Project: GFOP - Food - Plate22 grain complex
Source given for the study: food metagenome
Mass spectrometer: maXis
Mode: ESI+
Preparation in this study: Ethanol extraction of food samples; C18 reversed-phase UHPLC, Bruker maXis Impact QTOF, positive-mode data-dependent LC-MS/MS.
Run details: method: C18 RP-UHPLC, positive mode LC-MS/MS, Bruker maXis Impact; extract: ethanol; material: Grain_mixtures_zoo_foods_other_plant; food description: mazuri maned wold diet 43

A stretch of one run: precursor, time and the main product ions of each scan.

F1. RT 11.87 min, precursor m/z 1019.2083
117.090   2 / 186.123   2 / 244.165   1 / 447.300   3 / 621.415   3 / 679.461   3 / 737.505   2 / 795.547   2 / 853.584   4 / 1015.707   2 / 1016.050   2 / 1016.706   2 / 1016.969   1 / 1017.684   22 / 1019.212   100

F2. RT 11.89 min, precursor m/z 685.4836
117.091   43 / 380.248   84 / 389.249   49 / 409.268   98 / 438.291   74 / 438.789   57 / 447.294   80 / 467.312   100 / 467.810   55 / 496.328   80 / 505.339   61 / 525.354   55 / 554.368   43 / 563.373   83 / 564.381   41 / 621.420   94 / 679.464   73 / 680.464   40

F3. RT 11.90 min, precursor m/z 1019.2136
99.084   1 / 186.126   2 / 447.291   2 / 505.322   2 / 563.386   2 / 621.423   2 / 679.470   3 / 737.509   4 / 795.547   2 / 796.549   2 / 853.596   4 / 911.630   2 / 1016.053   2 / 1016.731   3 / 1017.239   1 / 1017.683   15 / 1019.211   100

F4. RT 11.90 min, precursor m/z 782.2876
342.219   4 / 371.241   5 / 389.257   5 / 415.942   5 / 438.293   6 / 454.975   5 / 467.310   8 / 474.314   5 / 496.337   5 / 496.830   5 / 525.361   5 / 554.371   6 / 583.395   7 / 612.406   7 / 615.497   6 / 641.435   7 / 641.942   5 / 782.290   100

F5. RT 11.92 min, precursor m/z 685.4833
331.211   20 / 380.250   21 / 389.253   22 / 409.269   23 / 438.293   30 / 438.791   18 / 447.293   40 / 467.316   30 / 467.815   23 / 496.335   21 / 505.335   43 / 525.349   16 / 525.851   22 / 563.371   23 / 615.497   100 / 616.499   39 / 621.419   28 / 679.469   33

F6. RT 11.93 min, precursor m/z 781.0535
186.125   40 / 247.829   45 / 380.247   52 / 467.307   60 / 473.972   42 / 505.335   43 / 525.353   53 / 554.372   42 / 554.876   61 / 583.395   89 / 583.893   51 / 612.408   58 / 615.495   100 / 670.954   45 / 686.804   43 / 699.481   80 / 777.527   49 / 779.523   46

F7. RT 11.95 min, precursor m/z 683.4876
117.095   9 / 313.201   9 / 371.241   8 / 380.250   8 / 389.253   14 / 409.268   10 / 409.770   9 / 438.290   15 / 438.789   8 / 447.294   18 / 467.307   14 / 467.823   10 / 496.827   8 / 505.339   10 / 615.497   100 / 616.502   47 / 617.505   8 / 679.458   9

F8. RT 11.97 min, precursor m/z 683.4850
313.193   12 / 371.240   13 / 380.244   25 / 389.248   13 / 409.267   22 / 438.288   25 / 438.791   14 / 447.293   21 / 467.311   29 / 467.815   16 / 496.331   18 / 505.334   13 / 525.345   11 / 615.499   100 / 616.499   46 / 621.420   13 / 679.466   15 / 680.474   13

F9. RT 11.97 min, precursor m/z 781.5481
409.272   65 / 438.287   71 / 454.966   49 / 473.984   49 / 493.327   47 / 496.333   50 / 496.834   55 / 525.352   56 / 554.378   66 / 583.386   47 / 615.502   100 / 641.432   47 / 641.941   53 / 642.516   77 / 670.451   44 / 699.484   47 / 728.505   64 / 779.521   44

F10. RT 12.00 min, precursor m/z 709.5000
90.977   9 / 495.268   10 / 551.330   8 / 607.395   10 / 641.513   100 / 642.516   56 / 643.520   9 / 663.449   12 / 686.806   8 / 687.136   10 / 687.476   5 / 705.803   25 / 706.141   58 / 706.483   63 / 706.817   53 / 707.150   23 / 707.489   12 / 707.717   5

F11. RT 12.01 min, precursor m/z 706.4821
438.283   4 / 452.291   5 / 495.266   6 / 496.332   4 / 539.332   4 / 551.331   9 / 607.390   5 / 608.381   4 / 641.513   97 / 642.518   31 / 643.519   5 / 663.464   7 / 664.459   4 / 686.808   9 / 687.130   8 / 687.474   5 / 690.460   4 / 706.480   100

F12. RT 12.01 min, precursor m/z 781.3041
175.131   46 / 184.069   48 / 186.125   49 / 409.771   52 / 416.269   44 / 438.286   60 / 467.314   47 / 473.977   66 / 496.332   82 / 554.375   59 / 641.436   74 / 641.516   75 / 642.517   100 / 670.458   46 / 670.965   49 / 737.511   44 / 757.520   56 / 758.030   49

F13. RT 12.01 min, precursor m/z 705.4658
99.083   9 / 452.270   9 / 481.308   6 / 495.269   8 / 551.328   5 / 607.393   11 / 608.397   7 / 641.510   83 / 642.516   29 / 663.460   8 / 686.805   6 / 687.473   6 / 690.132   7 / 690.465   6 / 690.811   6 / 702.462   6 / 703.480   6 / 705.465   100

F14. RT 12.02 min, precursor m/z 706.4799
438.293   3 / 447.296   4 / 481.311   3 / 495.273   4 / 551.326   6 / 607.394   6 / 641.514   35 / 642.517   16 / 663.462   3 / 664.463   3 / 679.453   3 / 686.814   4 / 687.130   4 / 690.134   4 / 690.465   5 / 690.805   3 / 703.465   3 / 706.484   100

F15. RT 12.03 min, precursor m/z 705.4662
380.247   9 / 409.762   6 / 438.293   10 / 447.292   8 / 495.262   9 / 551.327   11 / 563.378   8 / 597.384   9 / 607.393   12 / 621.420   8 / 641.514   60 / 642.517   20 / 649.417   10 / 663.455   10 / 679.469   7 / 686.799   6 / 687.140   11 / 705.465   100

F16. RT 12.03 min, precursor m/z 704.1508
409.272   34 / 447.294   23 / 452.288   20 / 467.303   22 / 467.819   20 / 495.271   19 / 525.852   21 / 533.326   20 / 551.333   34 / 607.388   30 / 608.402   20 / 621.426   25 / 641.513   100 / 663.444   20 / 687.478   27 / 690.134   34 / 690.475   28 / 690.798   23

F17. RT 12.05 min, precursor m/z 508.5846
284.336   3 / 508.584   100

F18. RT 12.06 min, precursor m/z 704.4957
215.146   53 / 365.218   63 / 380.750   49 / 417.256   44 / 438.288   65 / 447.294   49 / 467.304   85 / 496.330   52 / 496.835   44 / 505.340   90 / 551.336   57 / 554.378   44 / 563.380   59 / 607.397   63 / 641.509   100 / 690.467   90 / 690.805   54 / 691.130   45

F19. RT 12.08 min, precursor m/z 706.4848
380.249   4 / 409.269   3 / 409.768   3 / 438.290   5 / 447.293   2 / 467.311   3 / 495.271   2 / 496.329   2 / 505.335   3 / 510.340   1 / 551.329   2 / 563.376   2 / 641.511   10 / 642.513   2 / 663.463   2 / 679.461   2 / 690.468   2 / 706.486   100

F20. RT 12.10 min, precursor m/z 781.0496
380.250   63 / 409.266   59 / 435.296   56 / 438.288   59 / 467.311   59 / 473.983   100 / 496.337   57 / 525.352   75 / 554.375   70 / 583.394   69 / 612.917   65 / 641.433   73 / 641.516   100 / 641.921   52 / 642.514   79 / 670.963   63 / 729.000   55 / 737.498   58

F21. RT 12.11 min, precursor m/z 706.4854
186.125   2 / 380.247   3 / 389.258   1 / 409.268   4 / 409.770   2 / 438.291   2 / 438.790   1 / 447.296   2 / 467.311   4 / 496.334   2 / 505.332   1 / 563.376   2 / 564.384   1 / 607.388   2 / 641.514   8 / 642.517   3 / 679.468   2 / 706.485   100

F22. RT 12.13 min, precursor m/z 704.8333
351.227   43 / 380.249   56 / 389.250   54 / 409.263   92 / 409.776   40 / 438.287   75 / 438.790   52 / 447.292   62 / 467.310   100 / 467.812   51 / 496.326   65 / 505.341   50 / 525.352   55 / 563.383   67 / 621.430   35 / 641.510   45 / 679.467   44 / 680.462   36

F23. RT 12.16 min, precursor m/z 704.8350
117.092   34 / 380.248   47 / 389.250   46 / 409.268   69 / 409.772   31 / 410.270   29 / 438.291   100 / 438.796   39 / 447.299   69 / 467.310   96 / 467.813   42 / 496.330   41 / 496.835   49 / 505.333   46 / 525.351   39 / 563.381   42 / 621.421   64 / 679.462   66

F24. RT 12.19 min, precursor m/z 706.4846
351.224   1 / 371.240   1 / 380.243   2 / 389.251   2 / 409.267   2 / 409.770   1 / 438.289   3 / 438.792   1 / 447.294   2 / 467.309   2 / 496.328   2 / 505.338   1 / 525.353   2 / 554.370   2 / 563.374   1 / 621.422   1 / 679.469   2 / 706.484   100

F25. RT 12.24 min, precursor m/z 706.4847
117.093   1 / 380.245   1 / 389.245   1 / 409.267   2 / 438.288   2 / 438.792   1 / 447.295   2 / 467.308   2 / 467.812   1 / 496.330   3 / 496.833   1 / 505.336   2 / 525.855   1 / 554.371   1 / 563.380   1 / 621.419   1 / 679.460   2 / 706.484   100

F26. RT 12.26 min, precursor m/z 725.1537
625.501   8 / 685.437   59 / 686.444   46 / 706.152   47 / 706.480   35 / 706.821   20 / 707.162   14 / 710.151   10 / 722.733   10 / 725.147   100

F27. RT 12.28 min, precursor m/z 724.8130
423.266   9 / 554.373   8 / 603.542   14 / 604.541   8 / 625.522   13 / 685.438   79 / 686.442   22 / 706.149   23 / 706.487   45 / 706.819   26 / 707.157   10 / 709.487   10 / 709.822   10 / 721.165   8 / 721.469   8 / 724.816   100

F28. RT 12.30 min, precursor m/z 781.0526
117.090   54 / 371.243   58 / 380.244   100 / 389.252   50 / 409.767   78 / 435.287   59 / 438.291   77 / 467.309   74 / 473.984   62 / 493.329   63 / 496.329   74 / 496.832   59 / 512.674   55 / 554.373   84 / 612.418   61 / 641.433   96 / 699.472   54 / 699.974   80

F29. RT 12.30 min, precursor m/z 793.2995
117.092   6 / 184.077   10 / 402.254   6 / 454.989   6 / 525.358   6 / 525.853   8 / 554.385   6 / 612.419   6 / 663.960   5 / 706.494   6 / 791.528   7 / 793.299   100

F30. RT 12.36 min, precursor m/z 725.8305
117.094   3 / 389.255   3 / 409.267   4 / 447.292   4 / 467.306   4 / 496.335   3 / 496.825   3 / 525.355   3 / 554.362   3 / 603.539   4 / 685.437   18 / 686.444   12 / 706.149   4 / 706.480   5 / 709.481   3 / 722.529   3 / 723.493   5 / 725.831   100

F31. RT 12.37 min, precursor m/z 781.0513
409.268   43 / 415.942   47 / 416.278   43 / 435.284   38 / 438.284   54 / 467.314   37 / 474.317   43 / 525.857   41 / 554.872   51 / 563.377   39 / 583.393   100 / 612.914   42 / 641.431   44 / 670.955   50 / 699.981   40 / 725.498   45 / 757.519   48 / 779.508   40

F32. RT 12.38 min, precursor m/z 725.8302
380.241   2 / 389.254   2 / 409.267   3 / 447.281   3 / 467.314   4 / 467.812   3 / 496.333   3 / 525.350   2 / 625.508   3 / 679.469   2 / 685.437   15 / 686.433   7 / 687.435   2 / 706.487   3 / 709.812   3 / 710.153   2 / 723.483   2 / 725.831   100

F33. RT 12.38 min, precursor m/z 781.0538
380.246   71 / 396.933   82 / 409.265   91 / 409.764   79 / 438.294   79 / 467.309   91 / 493.322   75 / 496.834   78 / 525.350   97 / 554.372   91 / 570.718   61 / 583.390   89 / 612.406   88 / 641.432   100 / 670.460   66 / 670.960   77 / 699.480   77 / 729.000   70

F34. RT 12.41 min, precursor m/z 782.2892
184.074   5 / 389.255   4 / 435.291   4 / 447.297   4 / 467.307   4 / 473.987   6 / 493.334   4 / 496.330   6 / 525.359   5 / 532.030   4 / 554.371   4 / 583.400   7 / 583.898   4 / 612.409   5 / 612.921   4 / 641.438   5 / 670.459   5 / 782.291   100

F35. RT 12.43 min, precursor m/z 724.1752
117.094   26 / 175.132   23 / 380.246   24 / 409.269   37 / 438.287   41 / 447.300   32 / 467.310   33 / 467.805   27 / 496.835   25 / 505.338   37 / 525.349   35 / 554.378   29 / 563.381   30 / 612.411   24 / 621.417   21 / 679.462   24 / 685.436   100 / 686.438   38

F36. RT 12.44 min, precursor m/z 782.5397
380.248   6 / 389.249   4 / 409.268   4 / 415.939   5 / 435.286   5 / 438.293   5 / 467.305   6 / 473.980   8 / 496.339   7 / 583.399   7 / 612.415   4 / 641.433   4 / 670.447   4 / 725.505   4 / 725.829   6 / 728.514   4 / 737.509   4 / 782.542   100

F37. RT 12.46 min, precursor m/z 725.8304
351.224   1 / 380.246   2 / 389.254   1 / 409.267   2 / 409.769   2 / 438.291   2 / 447.297   2 / 467.316   2 / 496.330   2 / 505.331   2 / 525.354   2 / 554.384   1 / 563.378   2 / 621.418   2 / 679.457   2 / 685.437   4 / 686.439   2 / 725.831   100

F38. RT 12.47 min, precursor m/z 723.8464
351.229   34 / 380.251   49 / 380.750   28 / 389.252   29 / 409.268   55 / 438.286   38 / 438.793   36 / 447.293   45 / 467.310   52 / 467.816   31 / 496.328   61 / 505.334   43 / 525.346   45 / 554.370   32 / 563.380   33 / 603.538   35 / 679.458   40 / 685.435   100

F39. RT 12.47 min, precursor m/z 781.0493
396.929   56 / 409.267   86 / 435.289   64 / 454.970   100 / 467.315   83 / 473.985   57 / 496.325   65 / 505.331   64 / 512.679   65 / 554.887   65 / 583.393   63 / 583.883   85 / 641.436   83 / 670.453   70 / 699.979   76 / 725.831   89 / 726.165   77 / 779.522   59

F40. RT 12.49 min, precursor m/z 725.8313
313.199   1 / 380.247   3 / 380.746   1 / 389.251   1 / 409.266   3 / 438.288   3 / 447.292   2 / 467.307   2 / 467.811   1 / 496.331   2 / 505.335   1 / 554.375   2 / 563.374   1 / 621.422   2 / 679.454   2 / 685.438   4 / 686.435   1 / 725.832   100

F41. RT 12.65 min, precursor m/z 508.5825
508.585   100

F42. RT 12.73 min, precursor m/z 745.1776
409.269   4 / 745.180   100

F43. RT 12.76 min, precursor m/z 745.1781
438.284   6 / 447.288   4 / 467.309   5 / 612.415   3 / 679.463   3 / 725.502   3 / 745.177   100

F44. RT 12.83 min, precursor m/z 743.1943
273.194   52 / 313.194   93 / 380.243   97 / 409.268   80 / 438.284   70 / 447.292   61 / 467.306   100 / 467.813   46 / 525.358   52 / 554.367   68 / 621.427   58 / 641.432   46 / 737.504   79 / 738.504   61

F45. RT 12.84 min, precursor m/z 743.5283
313.191   39 / 380.247   39 / 409.270   100 / 438.289   73 / 467.299   49 / 467.802   82 / 496.330   93 / 525.354   55 / 525.848   57 / 554.364   39 / 641.431   65 / 679.446   62 / 737.510   60 / 738.502   51 / 740.607   40

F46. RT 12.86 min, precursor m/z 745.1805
117.092   1 / 186.124   1 / 313.200   1 / 380.243   2 / 409.264   1 / 438.286   2 / 438.793   1 / 447.292   2 / 467.308   3 / 496.337   3 / 496.832   1 / 505.335   1 / 525.347   2 / 525.848   1 / 563.383   1 / 583.394   2 / 737.508   1 / 745.179   100

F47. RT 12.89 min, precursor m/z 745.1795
351.225   1 / 371.244   1 / 380.257   2 / 408.267   2 / 409.270   2 / 409.768   1 / 438.286   3 / 447.293   2 / 467.305   3 / 467.808   2 / 496.330   2 / 496.836   2 / 525.352   2 / 554.381   1 / 583.895   1 / 621.421   2 / 737.498   2 / 745.179   100

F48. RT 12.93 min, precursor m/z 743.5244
351.733   40 / 380.245   87 / 380.751   49 / 389.249   44 / 409.270   57 / 438.290   100 / 438.787   41 / 447.292   41 / 448.296   47 / 467.308   64 / 496.325   73 / 505.339   44 / 525.343   44 / 525.850   43 / 554.372   47 / 563.379   47 / 583.389   88 / 612.916   47

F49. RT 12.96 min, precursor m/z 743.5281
186.125   58 / 351.222   37 / 380.241   45 / 380.747   34 / 409.264   97 / 438.289   100 / 438.791   43 / 447.290   39 / 467.312   63 / 496.327   69 / 496.839   36 / 525.849   36 / 554.377   36 / 563.381   57 / 583.398   52 / 621.417   34 / 679.458   47 / 737.508   55

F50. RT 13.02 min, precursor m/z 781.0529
351.225   48 / 396.923   46 / 409.268   48 / 415.939   48 / 447.295   60 / 454.972   71 / 467.312   54 / 473.981   100 / 487.313   41 / 493.337   55 / 496.332   69 / 525.352   82 / 525.852   44 / 583.392   50 / 590.397   43 / 612.417   70 / 642.427   61 / 779.538   69
